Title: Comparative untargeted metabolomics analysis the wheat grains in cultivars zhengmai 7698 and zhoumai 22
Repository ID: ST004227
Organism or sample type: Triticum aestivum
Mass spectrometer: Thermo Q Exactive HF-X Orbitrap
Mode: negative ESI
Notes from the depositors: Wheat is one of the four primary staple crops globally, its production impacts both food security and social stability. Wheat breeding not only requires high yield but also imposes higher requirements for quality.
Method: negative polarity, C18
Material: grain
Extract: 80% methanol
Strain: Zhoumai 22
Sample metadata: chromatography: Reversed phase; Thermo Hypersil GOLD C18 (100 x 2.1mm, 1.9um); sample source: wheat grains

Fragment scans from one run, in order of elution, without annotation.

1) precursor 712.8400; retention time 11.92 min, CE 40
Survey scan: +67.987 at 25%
mz: 300.9927,709.5522,158.8918,557.0250,110.9845,288.9843,503.4655,59.9271,273.3044,104.0061
Height: 999,313,174,142,132,131,131,126,125,121

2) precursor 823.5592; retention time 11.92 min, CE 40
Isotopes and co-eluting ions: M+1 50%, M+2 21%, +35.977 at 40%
mz: 300.9717,301.0135,563.0595,731.8686,247.8127,561.6119
Height: 999,534,318,290,276,274

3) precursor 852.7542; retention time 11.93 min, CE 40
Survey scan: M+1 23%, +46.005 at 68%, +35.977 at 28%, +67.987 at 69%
mz: 300.9692,301.0111,344.9950,239.2980,193.1648,514.9500
Height: 999,832,402,335,325,317

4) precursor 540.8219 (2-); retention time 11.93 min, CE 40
mz: 213.4880,174.9556,255.2343,300.9886,480.3119,146.9619,213.4624,304.9175,378.8853,320.8901
Height: 999,458,385,347,270,248,199,187,143,129

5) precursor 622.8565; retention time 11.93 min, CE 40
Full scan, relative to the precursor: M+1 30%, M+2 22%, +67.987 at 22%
mz: 214.0232,300.9761,475.8023,526.8685,530.3823,126.8973,213.9878,60.0476
Height: 999,218,75,75,70,64,63,61

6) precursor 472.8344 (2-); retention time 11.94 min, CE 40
mz: 174.9553,214.8266,146.9621,214.8528,301.0105,304.9165,190.9305,146.9391,320.8893,300.9709
Height: 999,945,432,410,233,198,194,178,173,148

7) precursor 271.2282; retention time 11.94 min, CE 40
mz: 224.9653,152.9798,271.2283,242.9765,180.9749,196.9699,136.9849,168.9747,225.2247,216.2556
Height: 999,464,446,429,401,363,309,224,87,84

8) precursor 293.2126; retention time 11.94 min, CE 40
mz: 213.7814,174.9556,96.9591,293.2167,178.9485,213.8077,146.9621,130.9841,150.9547,158.9793
Height: 999,485,473,445,422,399,276,207,182,181

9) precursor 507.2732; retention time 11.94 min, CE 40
mz: 174.9554,146.9603,438.8543,308.9077,213.7843,304.9126,178.9484,110.9748,150.9533,410.8540
Height: 999,653,597,493,372,362,359,257,248,240

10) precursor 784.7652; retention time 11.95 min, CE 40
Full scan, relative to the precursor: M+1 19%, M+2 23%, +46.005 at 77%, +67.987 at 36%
mz: 300.9788,664.9653,103.8809,554.7969,454.8920,265.7301,65.0647
Height: 999,602,466,454,433,413,357

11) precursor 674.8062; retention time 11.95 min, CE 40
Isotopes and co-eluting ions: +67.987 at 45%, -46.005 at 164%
mz: 300.9966,115.9532,600.7015,97.0028,308.1593,81.8802
Height: 999,223,211,202,190,175

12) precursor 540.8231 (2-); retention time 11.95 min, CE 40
mz: 174.9555,213.6031,255.2329,146.9612,480.3168,213.5636,304.9187,320.8915,221.6968,242.9456
Height: 999,716,622,516,390,373,364,291,251,250

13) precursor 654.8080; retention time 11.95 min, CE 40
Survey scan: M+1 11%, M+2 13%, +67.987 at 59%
mz: 174.9572,304.9153,300.9910,146.9628,142.0380,450.4432,64.9888
Height: 999,572,562,520,490,448,439

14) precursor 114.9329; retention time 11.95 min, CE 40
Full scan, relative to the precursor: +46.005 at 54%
mz: 62.3640,73.8599,89.9279,62.6682,68.4239,73.2221
Height: 999,935,897,865,846,795

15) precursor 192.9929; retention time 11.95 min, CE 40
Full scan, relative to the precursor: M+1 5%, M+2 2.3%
mz: 149.0027,105.0127,192.9927,61.0227,90.9324
Height: 999,596,401,103,73

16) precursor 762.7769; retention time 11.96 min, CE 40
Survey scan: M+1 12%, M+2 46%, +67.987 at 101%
mz: 300.9880,157.0562,137.8916,661.3226,399.6632,61.9965,459.0989,170.8725
Height: 999,314,300,292,282,265,257,234

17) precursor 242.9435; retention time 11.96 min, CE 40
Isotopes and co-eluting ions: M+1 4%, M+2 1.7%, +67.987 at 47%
mz: 174.9555,146.9603,118.9653
Height: 999,732,158

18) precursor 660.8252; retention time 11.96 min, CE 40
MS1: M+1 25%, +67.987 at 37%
mz: 300.9887,589.9551,84.0666,396.8547
Height: 999,231,192,191

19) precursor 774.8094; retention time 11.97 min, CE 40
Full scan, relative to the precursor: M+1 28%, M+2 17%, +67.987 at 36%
mz: 217.1531,217.1279,301.0040,300.9690,338.0122,276.9607,215.8241,361.3638,640.7877
Height: 999,285,270,205,150,146,146,144,141

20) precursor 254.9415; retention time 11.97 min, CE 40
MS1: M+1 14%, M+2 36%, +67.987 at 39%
mz: 124.9825,80.9927,254.9404,198.9515,125.0012,210.9535,164.9303,96.9882,125.0198,186.9392
Height: 999,616,591,309,193,150,143,105,98,93

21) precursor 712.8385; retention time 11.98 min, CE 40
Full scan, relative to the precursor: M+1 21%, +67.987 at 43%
mz: 300.9819,710.5576,379.0911,98.9820
Height: 999,704,546,506

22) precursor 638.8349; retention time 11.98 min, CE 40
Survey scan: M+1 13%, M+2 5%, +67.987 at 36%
mz: 300.9877,174.9572,146.9615,434.8748,304.9177,448.3067,129.9072,242.0620,71.9366,213.0433
Height: 999,645,321,302,219,154,150,147,134,133

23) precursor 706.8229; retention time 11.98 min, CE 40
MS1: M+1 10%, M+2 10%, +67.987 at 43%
mz: 300.9854,370.4163,90.0753,559.2872,352.6931,159.1901,104.0000
Height: 999,165,150,149,146,141,138

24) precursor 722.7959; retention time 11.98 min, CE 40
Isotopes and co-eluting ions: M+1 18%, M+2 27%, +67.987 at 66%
mz: 215.1362,300.9868,259.9115,401.9724,597.6708,223.7657,655.6573,111.0293,422.3167
Height: 999,243,95,91,89,88,85,83,80

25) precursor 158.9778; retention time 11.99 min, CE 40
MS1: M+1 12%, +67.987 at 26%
mz: 130.9826,102.9876,86.9926,114.9876,158.9775,70.9977
Height: 999,299,121,86,70,61

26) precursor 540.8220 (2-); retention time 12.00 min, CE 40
mz: 214.5794,174.9554,480.3085,255.2339,146.9619,300.9893,214.5532,304.9168,320.8893,190.7418
Height: 999,803,530,523,409,390,306,225,196,111

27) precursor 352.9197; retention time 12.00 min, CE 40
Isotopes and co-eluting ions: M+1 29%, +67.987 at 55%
mz: 148.9563,216.9442,174.9556,146.9596,215.2726,222.9021,215.2355,120.9610,300.9908,194.9044
Height: 999,560,554,535,510,392,248,243,203,184
